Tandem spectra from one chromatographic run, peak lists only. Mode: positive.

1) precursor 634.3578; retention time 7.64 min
260.1668 : 0.499
297.2753 : 0.187
320.1872 : 0.268
359.1896 : 0.165
380.2130 : 0.209
462.2245 : 0.159
463.2096 : 0.229
514.3079 : 0.236
574.3300 : 0.447
634.3544 : 1.000

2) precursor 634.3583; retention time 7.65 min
260.1591 : 0.372
278.1766 : 0.408
320.1866 : 0.287
325.2135 : 0.239
326.2150 : 0.275
375.1844 : 0.223
462.2059 : 0.297
522.2238 : 0.228
574.3310 : 0.663
634.3592 : 1.000

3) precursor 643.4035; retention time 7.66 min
309.2809 : 0.019
341.1778 : 0.214
342.1846 : 0.044
359.1891 : 1.000
360.1930 : 0.209
361.1954 : 0.042
377.1988 : 0.511
378.2028 : 0.124
379.2003 : 0.023
643.3983 : 0.049

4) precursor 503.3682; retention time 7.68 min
175.1316 : 0.644
213.1957 : 0.933
304.9911 : 0.711
336.2638 : 0.644
341.1339 : 0.740
347.1871 : 1.000
359.1816 : 0.779
441.1837 : 0.750
451.0791 : 0.664
459.3197 : 0.885

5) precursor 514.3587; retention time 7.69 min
313.1973 : 0.576
331.2101 : 0.574
371.2347 : 0.331
389.2505 : 0.796
447.2911 : 0.833
448.2918 : 0.645
503.3253 : 0.343
505.3299 : 1.000
511.2104 : 0.553
512.2120 : 0.370

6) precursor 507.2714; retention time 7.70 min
249.1133 : 0.025
250.1097 : 0.034
260.0092 : 0.073
291.1503 : 0.026
325.2096 : 0.026
359.1827 : 0.055
425.9829 : 0.111
426.9951 : 0.025
429.1210 : 0.024
507.2710 : 1.000

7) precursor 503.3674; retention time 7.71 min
189.1144 : 0.707
273.0985 : 0.828
292.2118 : 0.818
326.2182 : 0.737
344.0191 : 1.000
367.2650 : 0.717
375.2308 : 0.839
427.3307 : 0.697
455.0589 : 0.687
475.2630 : 0.687

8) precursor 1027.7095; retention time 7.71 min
293.2168 : 0.018
313.2028 : 0.013
325.2132 : 0.023
420.0347 : 0.012
603.5588 : 0.013
710.9682 : 0.020
724.5515 : 0.018
802.4421 : 0.013
998.0007 : 0.013
1027.7120 : 1.000

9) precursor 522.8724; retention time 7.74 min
224.1336 : 0.242
331.2080 : 0.463
347.1898 : 0.414
368.2322 : 0.300
389.2498 : 1.000
405.1512 : 0.244
447.2835 : 0.302
448.3039 : 0.288
520.2630 : 0.286
521.2988 : 0.372

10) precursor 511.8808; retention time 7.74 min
233.1724 : 0.351
246.2263 : 0.215
251.1833 : 0.203
349.2773 : 0.250
359.1896 : 0.215
371.2328 : 0.436
389.2570 : 0.416
445.2740 : 0.187
447.2912 : 1.000
505.3366 : 0.227

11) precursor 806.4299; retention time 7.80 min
318.2738 : 0.135
334.2053 : 0.115
385.2842 : 0.119
451.2605 : 0.115
466.2371 : 0.120
527.7845 : 0.137
686.3817 : 0.163
695.4267 : 0.137
754.3582 : 0.124
806.4366 : 1.000

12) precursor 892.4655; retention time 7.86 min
292.2293 : 0.181
293.2134 : 0.163
338.2068 : 0.196
458.2437 : 0.156
549.1686 : 0.163
725.4384 : 0.170
729.0784 : 0.153
832.4305 : 0.204
833.4249 : 0.166
892.4658 : 1.000

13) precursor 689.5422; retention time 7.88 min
306.1613 : 0.148
318.1803 : 0.131
391.2924 : 0.227
392.2907 : 0.140
549.4911 : 0.500
550.5027 : 0.373
551.4949 : 0.178
575.4618 : 0.448
671.5327 : 0.242
689.5436 : 1.000

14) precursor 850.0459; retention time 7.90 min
419.3656 : 0.047
467.2596 : 0.060
532.2032 : 0.037
607.2549 : 0.046
675.9749 : 0.046
767.8428 : 0.039
778.6543 : 0.035
808.0037 : 1.000
809.0076 : 0.192
847.4747 : 0.048

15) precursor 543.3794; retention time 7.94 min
313.2009 : 0.141
331.2095 : 0.492
387.2346 : 0.146
389.2480 : 1.000
390.2646 : 0.155
391.2504 : 0.144
447.2936 : 0.980
448.2893 : 0.151
503.3122 : 0.161
505.3358 : 0.356

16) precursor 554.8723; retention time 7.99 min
197.1207 : 0.025
203.1413 : 0.024
340.3219 : 0.214
341.3241 : 0.042
389.2431 : 0.050
429.2816 : 0.030
447.2928 : 0.078
448.2935 : 0.026
505.3321 : 0.044
554.8692 : 1.000

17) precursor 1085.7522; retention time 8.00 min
309.2401 : 0.026
413.2091 : 0.025
535.4611 : 0.026
537.4849 : 0.042
666.6321 : 0.147
667.6375 : 0.034
689.5317 : 0.025
852.2473 : 0.026
867.2601 : 0.024
1085.7565 : 1.000

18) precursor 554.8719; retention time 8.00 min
300.2971 : 0.055
311.2946 : 0.053
331.2050 : 0.128
340.3210 : 0.220
371.2392 : 0.084
389.2469 : 0.079
447.2932 : 0.149
505.3381 : 0.060
552.3657 : 0.079
554.8715 : 1.000

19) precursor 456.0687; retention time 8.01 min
179.9931 : 0.245
182.0084 : 0.073
191.9928 : 0.140
207.0045 : 0.851
208.0067 : 0.122
255.0950 : 0.305
256.0986 : 0.080
272.0560 : 0.328
289.0827 : 1.000
290.0881 : 0.219

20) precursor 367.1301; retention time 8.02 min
189.1655 : 0.149
200.1383 : 0.127
222.0365 : 0.093
224.0560 : 1.000
254.2780 : 0.237
259.0481 : 0.098
259.2441 : 0.161
284.2925 : 0.135
325.2090 : 0.103
365.2863 : 0.150

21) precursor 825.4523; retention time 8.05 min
211.1305 : 0.475
221.0795 : 0.203
229.1471 : 1.000
269.0916 : 0.274
347.2448 : 0.355
353.1593 : 0.300
362.1241 : 0.261
479.2202 : 0.718
550.5342 : 0.230
711.5180 : 0.426

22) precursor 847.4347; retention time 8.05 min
211.1311 : 0.006
304.1920 : 0.006
311.2970 : 0.007
347.1684 : 0.006
515.2891 : 0.009
763.9499 : 0.008
808.0013 : 0.109
808.1133 : 0.008
809.0150 : 0.007
847.4354 : 1.000

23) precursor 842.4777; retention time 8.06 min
211.1369 : 0.318
229.1410 : 0.905
296.9554 : 0.355
335.1459 : 0.348
347.2482 : 0.372
361.1168 : 0.534
439.2761 : 0.416
457.2779 : 1.000
519.1992 : 0.365
839.4285 : 0.476

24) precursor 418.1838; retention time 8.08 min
180.0000 : 0.045
191.1404 : 0.405
191.1926 : 0.050
193.1496 : 0.051
228.0459 : 0.048
240.0912 : 0.045
284.1405 : 0.099
285.1472 : 0.046
304.0119 : 0.046
418.1835 : 1.000

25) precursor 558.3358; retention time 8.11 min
239.1431 : 1.000
240.1510 : 0.060
259.2444 : 0.057
282.1267 : 0.065
287.1784 : 0.066
340.3194 : 0.068
343.2037 : 0.655
344.2095 : 0.153
379.1763 : 0.067
555.5187 : 0.087

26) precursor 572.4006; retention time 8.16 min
266.1429 : 0.375
267.1443 : 0.339
331.2164 : 1.000
369.3501 : 0.443
389.2531 : 0.568
447.2867 : 0.751
505.3318 : 0.763
563.3700 : 0.413
569.8640 : 0.303
570.3687 : 0.301

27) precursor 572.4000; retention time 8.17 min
266.1428 : 0.359
331.2086 : 0.668
389.2455 : 1.000
447.2945 : 0.642
448.2904 : 0.393
491.1423 : 0.389
503.3193 : 0.270
505.3323 : 0.776
561.3581 : 0.378
569.4576 : 0.348

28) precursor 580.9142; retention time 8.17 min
233.1799 : 0.443
313.1983 : 0.679
331.2054 : 0.469
389.2545 : 1.000
445.2764 : 0.357
447.2903 : 0.626
448.2931 : 0.431
503.3212 : 0.286
505.3363 : 0.288
563.3868 : 0.723

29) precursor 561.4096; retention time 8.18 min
233.1779 : 0.032
239.1431 : 1.000
240.1460 : 0.543
265.1592 : 0.047
343.2039 : 0.587
344.2096 : 0.313
385.2136 : 0.077
386.2151 : 0.043
463.2633 : 0.066
559.3618 : 0.039

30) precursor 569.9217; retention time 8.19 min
331.2055 : 0.093
367.2656 : 0.107
368.3500 : 1.000
369.3563 : 0.148
389.2508 : 0.357
447.2947 : 0.317
503.3161 : 0.140
505.3379 : 0.200
563.3905 : 0.145
564.3762 : 0.112

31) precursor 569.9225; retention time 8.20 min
313.1970 : 0.133
331.2085 : 0.209
368.3513 : 1.000
369.3558 : 0.185
389.2496 : 0.448
390.2536 : 0.150
447.2904 : 0.449
448.2942 : 0.148
505.3347 : 0.380
563.3751 : 0.313

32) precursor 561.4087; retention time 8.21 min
239.1418 : 1.000
240.1482 : 0.511
265.1590 : 0.175
291.2238 : 0.096
307.2586 : 0.106
343.2011 : 0.967
344.2077 : 0.453
345.2193 : 0.080
446.1894 : 0.096
464.2584 : 0.105

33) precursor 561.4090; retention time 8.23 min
239.1401 : 0.660
240.1450 : 0.431
291.2315 : 0.110
343.2040 : 1.000
344.2143 : 0.312
353.1674 : 0.083
463.2531 : 0.140
501.2811 : 0.078
544.4884 : 0.104
559.4213 : 0.099

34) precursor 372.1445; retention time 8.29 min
182.0631 : 0.038
191.1388 : 0.059
192.1403 : 0.051
219.1517 : 0.046
260.0247 : 0.246
261.0303 : 0.101
316.0832 : 1.000
317.0813 : 0.152
330.2965 : 0.055
372.1462 : 0.455

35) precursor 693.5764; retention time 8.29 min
280.2631 : 0.283
377.3187 : 1.000
378.3004 : 0.399
395.3257 : 0.441
396.3305 : 0.228
549.4871 : 0.799
550.4904 : 0.309
690.5517 : 0.568
691.3121 : 0.823
693.5771 : 0.372

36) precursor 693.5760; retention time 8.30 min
359.3139 : 0.242
377.3156 : 0.818
378.3000 : 0.529
395.3275 : 0.611
549.4869 : 0.592
550.4850 : 0.598
581.2435 : 1.000
637.3014 : 0.514
690.5503 : 0.356
691.3128 : 0.300

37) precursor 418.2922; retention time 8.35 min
197.0940 : 0.212
253.1582 : 0.351
254.1582 : 0.165
260.0208 : 0.365
286.0463 : 0.173
306.1739 : 0.143
316.0830 : 0.205
364.0802 : 1.000
365.0800 : 0.328
418.2901 : 0.587

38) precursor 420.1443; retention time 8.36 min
197.0955 : 0.227
239.1405 : 0.134
253.1586 : 0.206
260.0213 : 0.334
286.0352 : 0.331
316.0839 : 0.333
364.0817 : 1.000
365.0855 : 0.280
418.2911 : 0.175
420.1494 : 0.426

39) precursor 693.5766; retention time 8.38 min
359.3072 : 0.333
377.3159 : 0.844
378.2949 : 0.342
378.3188 : 0.302
395.3274 : 0.696
549.4839 : 1.000
550.4865 : 0.830
551.5013 : 0.465
690.5475 : 0.390
691.5441 : 0.327

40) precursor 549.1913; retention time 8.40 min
167.9929 : 0.457
193.0225 : 0.155
206.0097 : 0.219
228.0688 : 0.659
229.0763 : 0.170
296.2097 : 0.153
377.0476 : 0.729
395.0529 : 1.000
395.2640 : 0.234
396.0576 : 0.283

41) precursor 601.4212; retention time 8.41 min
233.1769 : 0.206
331.2096 : 0.216
389.2522 : 1.000
447.2940 : 0.932
448.2945 : 0.373
503.3232 : 0.265
505.3317 : 0.652
543.3746 : 0.246
561.3624 : 0.204
563.3717 : 0.281

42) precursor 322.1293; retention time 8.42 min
167.9917 : 0.409
169.0019 : 0.064
169.9934 : 0.105
194.0039 : 0.039
208.0240 : 0.042
217.1915 : 0.054
243.0081 : 0.043
244.1117 : 0.046
260.1564 : 0.056
322.1279 : 1.000

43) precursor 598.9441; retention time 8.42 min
313.2016 : 0.440
331.2098 : 0.283
389.2509 : 1.000
447.2919 : 0.828
503.3112 : 0.243
505.3340 : 0.850
521.3932 : 0.174
541.3998 : 0.170
561.3652 : 0.163
563.3694 : 0.463

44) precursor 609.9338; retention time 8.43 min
313.1972 : 0.319
331.2169 : 0.340
389.2549 : 0.651
390.2544 : 0.514
447.2897 : 1.000
448.2933 : 0.264
503.3274 : 0.242
505.3377 : 0.496
563.3867 : 0.589
608.3469 : 0.203

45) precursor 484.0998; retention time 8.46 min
187.0616 : 0.077
195.0156 : 0.075
202.0538 : 0.338
220.0238 : 0.260
235.0360 : 0.352
283.1224 : 0.074
284.1307 : 0.274
317.1133 : 1.000
318.1200 : 0.163
333.1306 : 0.075

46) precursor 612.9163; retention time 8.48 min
339.3204 : 0.054
389.2526 : 0.061
390.2497 : 0.088
446.2852 : 0.048
447.2918 : 0.189
505.3380 : 0.071
554.4072 : 0.121
563.3716 : 0.103
564.3849 : 0.051
612.9153 : 1.000

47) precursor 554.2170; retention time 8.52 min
223.0663 : 0.093
225.0447 : 0.089
239.1438 : 1.000
240.1462 : 0.171
285.0069 : 0.115
299.0606 : 0.140
316.0836 : 0.059
355.0671 : 0.206
357.0703 : 0.105
554.2188 : 0.161

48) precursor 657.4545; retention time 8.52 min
311.2861 : 0.022
328.2212 : 0.022
342.2791 : 0.037
416.9955 : 0.020
435.2131 : 0.021
442.2333 : 0.021
537.3182 : 0.028
618.4663 : 0.033
619.4597 : 0.037
657.4529 : 1.000

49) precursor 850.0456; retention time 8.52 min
350.1330 : 0.043
492.3293 : 0.049
505.2995 : 0.042
675.9944 : 0.046
789.5337 : 0.046
808.0052 : 1.000
808.9977 : 0.202
847.5368 : 0.107
848.0192 : 0.074
848.4817 : 0.161

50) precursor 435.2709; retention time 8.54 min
236.9841 : 0.147
268.1999 : 0.075
321.2344 : 0.061
323.1486 : 0.146
372.0846 : 0.060
377.2185 : 0.060
389.1851 : 0.061
400.0421 : 0.072
432.2042 : 0.113
435.2714 : 1.000

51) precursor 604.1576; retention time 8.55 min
256.1678 : 0.162
271.1942 : 0.151
299.0314 : 0.384
339.2194 : 0.157
355.0910 : 0.132
357.2284 : 0.152
381.1103 : 0.141
405.2007 : 0.111
437.1702 : 1.000
438.1745 : 0.328

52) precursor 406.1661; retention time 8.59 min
168.0039 : 0.208
183.1162 : 0.117
184.1272 : 0.111
196.1323 : 0.105
198.1379 : 0.167
219.0700 : 0.112
239.1819 : 1.000
240.1810 : 0.166
359.2594 : 0.097
362.2482 : 0.211

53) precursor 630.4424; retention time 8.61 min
290.1328 : 0.210
371.2311 : 0.257
389.2526 : 0.763
390.2519 : 0.228
447.2942 : 1.000
448.2939 : 0.366
505.3315 : 0.985
506.3333 : 0.246
563.3740 : 0.628
621.4187 : 0.261

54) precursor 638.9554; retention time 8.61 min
371.2389 : 0.338
389.2465 : 1.000
390.2526 : 0.298
447.2927 : 0.984
505.3314 : 0.723
506.3332 : 0.366
563.3701 : 0.573
619.4200 : 0.305
621.4137 : 0.804
636.3998 : 0.524

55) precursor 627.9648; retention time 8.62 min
233.1730 : 0.192
371.2430 : 0.249
389.2512 : 0.405
421.2608 : 0.192
447.2917 : 1.000
448.2941 : 0.191
505.3359 : 0.509
561.3660 : 0.192
563.3751 : 0.516
621.4220 : 0.213

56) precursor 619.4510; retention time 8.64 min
177.1352 : 0.183
239.0888 : 0.134
291.2130 : 0.172
341.2817 : 0.154
367.2650 : 0.410
380.7467 : 0.195
451.0048 : 0.150
495.1967 : 0.146
616.2860 : 0.133
617.4105 : 1.000

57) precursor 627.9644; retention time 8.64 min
233.1731 : 0.310
331.2076 : 0.293
389.2507 : 0.613
429.2800 : 0.157
447.2906 : 1.000
448.2976 : 0.137
505.3318 : 0.439
563.3743 : 0.308
619.3967 : 0.148
621.4204 : 0.210

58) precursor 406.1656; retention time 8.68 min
167.9937 : 0.188
168.9979 : 0.048
169.9941 : 0.100
183.1154 : 0.068
196.1233 : 0.051
213.1646 : 0.048
239.1806 : 1.000
240.1852 : 0.087
285.0729 : 0.042
406.1711 : 0.063

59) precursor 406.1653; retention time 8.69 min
167.9930 : 0.287
169.0013 : 0.113
183.1173 : 0.243
184.1228 : 0.036
197.1256 : 0.041
211.1517 : 0.057
216.1357 : 0.068
239.1801 : 1.000
240.1815 : 0.201
241.1884 : 0.035

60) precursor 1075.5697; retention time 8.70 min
225.9158 : 0.067
458.3573 : 0.057
473.2696 : 0.159
501.2940 : 0.057
510.3169 : 0.061
524.4822 : 0.064
689.5435 : 0.084
755.5071 : 0.060
829.4166 : 0.063
1075.5706 : 1.000

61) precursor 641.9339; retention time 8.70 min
203.0442 : 0.034
331.2299 : 0.035
351.2982 : 0.065
447.2919 : 0.074
505.3282 : 0.099
506.3461 : 0.059
579.4170 : 0.036
621.4112 : 0.049
640.4213 : 0.056
641.9329 : 1.000

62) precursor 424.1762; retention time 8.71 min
167.9922 : 0.105
168.9981 : 0.042
183.1165 : 0.176
184.1185 : 0.037
239.1793 : 1.000
240.1837 : 0.148
281.0183 : 0.037
372.1827 : 0.028
406.1658 : 0.040
422.3054 : 0.100

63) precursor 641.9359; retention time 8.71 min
191.1330 : 0.093
297.2722 : 0.075
311.2919 : 0.084
352.2927 : 0.082
389.2506 : 0.108
447.2973 : 0.099
505.3310 : 0.101
621.4153 : 0.078
639.3619 : 0.105
641.9349 : 1.000

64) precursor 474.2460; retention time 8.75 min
173.1303 : 0.184
191.1424 : 0.926
192.1467 : 0.141
212.1107 : 0.075
240.0825 : 0.099
309.2255 : 0.189
418.1830 : 0.951
419.1832 : 0.430
420.1787 : 0.186
474.2458 : 1.000

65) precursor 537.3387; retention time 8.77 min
193.0505 : 0.217
209.1354 : 0.284
213.0720 : 0.293
236.1325 : 0.367
254.1372 : 0.619
296.1575 : 0.315
367.2719 : 0.311
425.2216 : 0.281
535.3245 : 0.268
537.3398 : 1.000

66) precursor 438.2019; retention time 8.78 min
190.1491 : 0.197
215.1519 : 0.094
229.1737 : 0.340
272.2253 : 1.000
273.2310 : 0.328
274.0586 : 0.115
303.1870 : 0.452
323.1435 : 0.141
362.1658 : 0.117
405.2238 : 0.209

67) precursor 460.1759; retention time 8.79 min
209.1328 : 0.248
215.1427 : 0.083
222.1033 : 0.140
237.1271 : 1.000
238.1321 : 0.198
293.1901 : 0.188
356.1145 : 0.331
357.1170 : 0.127
404.1128 : 0.076
460.1753 : 0.064

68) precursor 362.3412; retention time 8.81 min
181.1559 : 0.201
182.1561 : 0.204
196.1774 : 0.309
210.1838 : 0.354
245.2280 : 0.220
263.2366 : 0.433
266.2473 : 0.215
307.2827 : 0.203
320.2955 : 0.234
362.3444 : 1.000

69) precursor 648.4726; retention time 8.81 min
242.2465 : 0.240
324.3234 : 1.000
332.2859 : 0.221
346.3229 : 0.221
351.3027 : 0.457
352.2861 : 0.288
355.2888 : 0.289
367.2878 : 0.495
369.3088 : 0.306
646.4269 : 0.473

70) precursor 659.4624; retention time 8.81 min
239.1393 : 0.359
389.2480 : 1.000
447.2931 : 0.720
448.3003 : 0.395
505.3312 : 0.755
563.3703 : 0.741
621.4203 : 0.312
622.4196 : 0.300
639.4379 : 0.335
640.4291 : 0.570

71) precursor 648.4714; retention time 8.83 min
324.3248 : 0.355
331.2743 : 0.339
352.2822 : 0.332
367.2854 : 0.583
369.3090 : 1.000
378.2970 : 0.395
387.3159 : 0.344
393.3080 : 0.341
549.4944 : 0.418
646.4288 : 0.520

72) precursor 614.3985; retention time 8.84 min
191.1411 : 0.742
239.1444 : 1.000
240.1484 : 0.331
295.2061 : 0.949
296.2088 : 0.146
343.2076 : 0.716
399.2761 : 0.318
447.2682 : 0.282
448.2848 : 0.117
611.4296 : 0.122

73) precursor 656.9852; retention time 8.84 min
313.1984 : 0.463
331.2084 : 0.331
349.2514 : 0.242
389.2509 : 0.794
447.2990 : 0.656
448.3025 : 0.333
503.3115 : 0.280
505.3368 : 1.000
563.3821 : 0.530
621.4127 : 0.271

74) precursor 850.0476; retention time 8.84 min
277.1857 : 0.054
363.1730 : 0.053
653.2775 : 0.060
689.5331 : 0.049
711.5214 : 0.067
734.5341 : 0.048
790.4547 : 0.054
807.9942 : 1.000
808.9989 : 0.366
809.1264 : 0.048

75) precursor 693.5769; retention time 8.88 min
377.3139 : 1.000
378.3020 : 0.475
395.3243 : 0.861
396.3283 : 0.170
549.4841 : 0.698
550.4878 : 0.365
551.5063 : 0.184
552.5076 : 0.144
690.5405 : 0.150
693.5813 : 0.580

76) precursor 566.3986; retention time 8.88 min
191.1444 : 1.000
239.1410 : 0.719
240.1491 : 0.154
265.1602 : 0.151
351.2651 : 0.336
359.2009 : 0.118
399.2672 : 0.559
400.2695 : 0.292
401.2662 : 0.121
415.2612 : 0.119

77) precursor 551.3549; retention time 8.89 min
185.0810 : 0.407
267.0822 : 0.260
321.1859 : 0.362
327.1002 : 0.450
439.2278 : 0.650
477.2726 : 0.225
491.3293 : 0.230
533.3380 : 0.252
534.3565 : 0.351
551.3513 : 1.000

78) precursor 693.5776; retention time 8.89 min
377.3162 : 0.911
378.3018 : 0.632
395.3278 : 1.000
396.3316 : 0.225
549.4863 : 0.773
550.4912 : 0.357
551.4964 : 0.250
690.5405 : 0.350
691.4191 : 0.940
693.5815 : 0.475

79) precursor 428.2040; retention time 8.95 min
193.0998 : 0.174
194.1071 : 0.138
207.1120 : 0.124
221.1335 : 0.307
268.0791 : 0.310
324.1445 : 1.000
325.1489 : 0.212
350.1548 : 0.288
372.1294 : 0.124
428.2056 : 0.288

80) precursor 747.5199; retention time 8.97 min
195.0025 : 0.199
353.2030 : 0.077
509.2788 : 0.104
603.5331 : 0.339
604.5333 : 0.339
633.4323 : 0.085
711.5345 : 0.169
743.7257 : 0.083
745.5602 : 0.266
747.5253 : 1.000

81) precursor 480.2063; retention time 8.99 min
203.1786 : 0.071
225.1327 : 0.203
279.2277 : 0.085
295.2086 : 1.000
296.2126 : 0.127
312.0332 : 0.073
313.2199 : 0.199
314.2219 : 0.086
398.2149 : 0.241
399.2133 : 0.102

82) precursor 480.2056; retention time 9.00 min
199.1989 : 0.153
203.0574 : 0.155
211.1778 : 0.156
223.0906 : 0.180
261.2195 : 0.195
273.1078 : 0.182
295.2080 : 1.000
296.2119 : 0.253
398.2013 : 0.246
420.3266 : 0.148

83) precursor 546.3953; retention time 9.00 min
183.0651 : 0.304
185.0865 : 0.288
242.0723 : 0.290
265.1442 : 0.329
360.1809 : 0.419
434.2522 : 1.000
533.3461 : 0.485
543.4147 : 0.819
544.3698 : 0.312
544.4347 : 0.646

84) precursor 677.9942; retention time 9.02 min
233.1771 : 0.227
333.2910 : 0.345
351.3033 : 1.000
352.2848 : 0.345
369.3103 : 0.588
505.2691 : 0.284
537.4839 : 0.398
547.2910 : 0.326
617.4009 : 0.539
618.4105 : 0.446

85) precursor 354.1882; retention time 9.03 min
199.0427 : 0.023
228.0487 : 0.303
229.0503 : 0.069
241.0884 : 0.022
268.0809 : 0.109
269.0769 : 0.019
270.2761 : 0.019
282.0885 : 0.038
283.1054 : 0.043
354.1880 : 1.000

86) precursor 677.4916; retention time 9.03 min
233.1778 : 1.000
291.2191 : 0.568
333.2896 : 0.411
351.3025 : 0.544
352.2731 : 0.332
369.3045 : 0.838
548.2900 : 0.427
617.4123 : 0.361
675.4166 : 0.442
675.4863 : 0.297

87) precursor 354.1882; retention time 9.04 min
193.0893 : 0.011
209.1147 : 0.015
228.0493 : 0.291
229.0478 : 0.036
268.0779 : 0.186
269.0810 : 0.032
297.1200 : 0.012
301.0725 : 0.011
311.1346 : 0.010
354.1875 : 1.000

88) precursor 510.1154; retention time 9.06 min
176.1438 : 0.835
177.1502 : 0.196
202.0784 : 0.127
227.0651 : 0.302
261.0498 : 0.387
262.0595 : 0.205
310.1513 : 0.682
343.1279 : 1.000
344.1348 : 0.373
345.1330 : 0.138

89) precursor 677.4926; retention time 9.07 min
195.1481 : 0.133
233.1767 : 0.417
309.2266 : 0.138
351.3005 : 0.178
369.3114 : 0.350
395.3305 : 0.120
425.3115 : 0.124
674.4586 : 1.000
675.4595 : 0.898
675.5455 : 0.143

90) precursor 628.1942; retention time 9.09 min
223.0633 : 0.354
225.0432 : 0.317
266.1393 : 0.303
267.0014 : 0.218
285.0110 : 0.460
299.0632 : 0.527
300.0637 : 0.216
355.0670 : 1.000
356.0718 : 0.305
359.0296 : 0.269

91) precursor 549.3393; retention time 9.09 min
376.1877 : 0.405
377.1966 : 0.379
437.2237 : 0.262
461.1785 : 0.188
489.3104 : 0.391
490.3168 : 0.229
546.3791 : 0.273
547.2927 : 1.000
547.3748 : 0.241
549.3387 : 0.325

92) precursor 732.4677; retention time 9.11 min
306.1694 : 0.196
338.3413 : 0.053
395.3117 : 0.102
581.3409 : 0.083
589.5121 : 0.070
590.5317 : 0.086
620.3326 : 0.054
672.4432 : 0.333
673.4500 : 0.098
732.4673 : 1.000

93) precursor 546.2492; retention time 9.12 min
175.1097 : 0.056
191.1425 : 0.052
231.1739 : 1.000
232.1772 : 0.176
293.1714 : 0.051
323.2047 : 0.033
396.1444 : 0.033
490.1839 : 0.136
491.1919 : 0.058
546.2496 : 0.296

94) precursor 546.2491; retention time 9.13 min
175.1123 : 0.099
231.1740 : 1.000
232.1772 : 0.199
267.1385 : 0.031
293.1717 : 0.085
391.2773 : 0.036
396.1434 : 0.038
490.1886 : 0.126
491.1872 : 0.048
546.2501 : 0.342

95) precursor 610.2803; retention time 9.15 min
237.1272 : 0.044
239.1424 : 0.066
279.1743 : 0.064
281.1480 : 0.048
295.2050 : 1.000
296.2078 : 0.152
356.1075 : 0.071
445.3003 : 0.056
554.2177 : 0.066
610.2798 : 0.227

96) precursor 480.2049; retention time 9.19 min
173.1308 : 0.387
199.9657 : 0.488
261.2203 : 0.278
277.1902 : 0.234
279.2375 : 0.235
295.2106 : 1.000
296.2083 : 0.284
313.2205 : 0.741
365.2001 : 0.263
477.3203 : 0.371

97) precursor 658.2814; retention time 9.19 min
295.2043 : 1.000
296.2085 : 0.188
404.1152 : 0.292
413.2455 : 0.195
491.2951 : 0.093
492.2961 : 0.100
554.2123 : 0.105
577.4557 : 0.117
599.4400 : 0.239
658.2780 : 0.462

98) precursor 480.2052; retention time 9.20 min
183.0857 : 0.166
197.0928 : 0.207
197.1335 : 0.195
199.9678 : 0.362
201.9576 : 0.206
295.2094 : 1.000
296.2106 : 0.378
313.2160 : 0.718
373.1445 : 0.170
478.2089 : 0.161

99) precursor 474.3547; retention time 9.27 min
188.0293 : 0.023
195.0603 : 0.025
232.1093 : 0.023
250.1033 : 0.086
292.1913 : 0.023
362.2292 : 0.563
363.2336 : 0.165
364.3614 : 0.047
472.2890 : 0.027
474.3541 : 1.000

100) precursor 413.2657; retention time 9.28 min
189.0181 : 0.475
230.0799 : 0.103
261.1251 : 0.087
289.1703 : 0.090
301.1421 : 1.000
320.3120 : 0.113
353.2898 : 0.085
394.4053 : 0.090
411.2803 : 0.111
413.2697 : 0.685

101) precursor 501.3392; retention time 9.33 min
175.1134 : 0.280
191.1452 : 0.592
192.1457 : 0.201
251.0447 : 0.934
351.2372 : 0.199
371.2070 : 0.439
377.1896 : 0.154
445.2777 : 0.379
498.3406 : 0.206
501.3376 : 1.000

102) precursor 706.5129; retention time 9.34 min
233.1731 : 0.108
282.2802 : 0.199
352.3568 : 1.000
353.3670 : 0.325
395.3190 : 0.126
563.5004 : 0.900
564.5035 : 0.474
565.5201 : 0.363
703.5289 : 0.253
704.5665 : 0.110

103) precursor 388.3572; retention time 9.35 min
196.1634 : 0.169
205.1966 : 0.269
222.1837 : 0.191
261.2538 : 0.242
271.2458 : 0.809
272.2510 : 0.261
273.2615 : 0.170
280.2578 : 0.305
289.2485 : 0.177
388.3544 : 1.000

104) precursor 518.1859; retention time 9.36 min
179.0495 : 0.098
249.0913 : 0.154
249.1501 : 0.098
251.0448 : 0.468
281.1204 : 0.252
377.1946 : 0.126
406.0559 : 0.102
462.1120 : 0.127
503.3242 : 0.102
518.1863 : 1.000

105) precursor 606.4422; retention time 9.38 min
187.1486 : 0.595
217.1199 : 0.548
227.1803 : 0.317
235.1329 : 0.428
258.1492 : 0.651
276.1580 : 1.000
322.1612 : 0.547
336.1826 : 0.576
559.4574 : 0.427
606.4341 : 0.599

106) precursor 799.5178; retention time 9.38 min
238.2302 : 0.037
315.1073 : 0.058
386.2378 : 0.035
507.4019 : 0.036
547.2869 : 0.055
559.3238 : 0.075
629.4642 : 0.043
796.5363 : 0.101
797.5531 : 0.083
799.5187 : 1.000

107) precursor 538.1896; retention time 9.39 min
175.1119 : 0.566
176.1126 : 0.076
204.0848 : 0.079
226.1015 : 0.139
259.0808 : 0.215
282.2787 : 0.092
315.1382 : 0.074
316.1608 : 0.071
371.2044 : 1.000
372.2024 : 0.257

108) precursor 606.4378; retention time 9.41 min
217.1573 : 0.101
235.1339 : 0.102
258.1500 : 0.138
276.1591 : 0.248
295.2055 : 1.000
322.1646 : 0.156
336.1802 : 0.148
356.1123 : 0.106
364.1750 : 0.082
434.2880 : 0.092

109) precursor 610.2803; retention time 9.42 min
189.1268 : 0.026
217.1591 : 0.056
281.1523 : 0.066
295.2054 : 1.000
296.2094 : 0.213
316.0836 : 0.024
356.1118 : 0.100
443.2941 : 0.061
554.2181 : 0.037
610.2811 : 0.181

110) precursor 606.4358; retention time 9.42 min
217.1186 : 0.060
235.1331 : 0.071
258.1486 : 0.154
276.1595 : 0.214
295.2052 : 1.000
322.1624 : 0.184
336.1801 : 0.134
356.1103 : 0.112
364.1753 : 0.070
443.2958 : 0.069

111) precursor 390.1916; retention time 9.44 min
166.9871 : 0.018
167.9944 : 0.258
169.0032 : 0.028
169.9874 : 0.021
210.1812 : 0.019
220.0190 : 0.026
287.0146 : 0.020
372.1812 : 0.027
372.2077 : 0.022
390.1925 : 1.000

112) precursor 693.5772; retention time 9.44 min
359.3022 : 0.178
360.3062 : 0.130
377.3161 : 1.000
378.3069 : 0.459
395.3249 : 0.607
396.3275 : 0.179
413.3416 : 0.144
549.4865 : 0.337
551.5042 : 0.179
693.5795 : 0.431

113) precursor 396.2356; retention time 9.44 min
167.9926 : 0.069
177.1625 : 0.065
201.1632 : 0.063
203.1812 : 0.281
228.0483 : 0.120
284.1088 : 0.161
340.1738 : 1.000
341.1814 : 0.182
365.2077 : 0.072
396.2371 : 0.919

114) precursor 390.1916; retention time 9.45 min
167.9940 : 0.328
168.9941 : 0.054
169.9901 : 0.060
195.1773 : 0.017
222.0033 : 0.026
308.2913 : 0.025
309.0653 : 0.021
362.1939 : 0.023
372.1785 : 0.037
390.1925 : 1.000

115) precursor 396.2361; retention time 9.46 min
197.0629 : 0.130
203.1783 : 0.115
220.2077 : 0.125
228.0450 : 0.333
270.2825 : 0.123
340.1730 : 1.000
341.1799 : 0.226
344.3371 : 0.109
394.1977 : 0.167
396.2330 : 0.675

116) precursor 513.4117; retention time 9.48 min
173.1342 : 0.029
238.1266 : 0.025
241.1899 : 0.031
263.0698 : 0.048
293.1891 : 0.076
309.1853 : 0.111
343.1345 : 0.035
345.1487 : 0.034
473.2291 : 0.025
513.4110 : 1.000

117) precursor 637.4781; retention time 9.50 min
223.1454 : 0.323
251.1368 : 0.476
269.1494 : 0.532
323.2704 : 0.225
363.2701 : 0.473
381.2765 : 1.000
423.2872 : 0.520
465.3340 : 0.499
554.4279 : 0.306
577.4604 : 0.289

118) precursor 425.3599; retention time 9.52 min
184.1115 : 0.051
201.1657 : 0.062
203.1252 : 0.060
258.1873 : 0.092
258.2225 : 0.055
260.0114 : 0.069
316.0807 : 0.123
371.2543 : 0.056
372.1503 : 0.063
425.3616 : 1.000

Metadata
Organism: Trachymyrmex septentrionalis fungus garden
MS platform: maXis
Sample: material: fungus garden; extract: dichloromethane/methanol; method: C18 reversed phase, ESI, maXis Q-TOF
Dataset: NSF T septentrionalis Fungus Gardens Extracts 01
Repository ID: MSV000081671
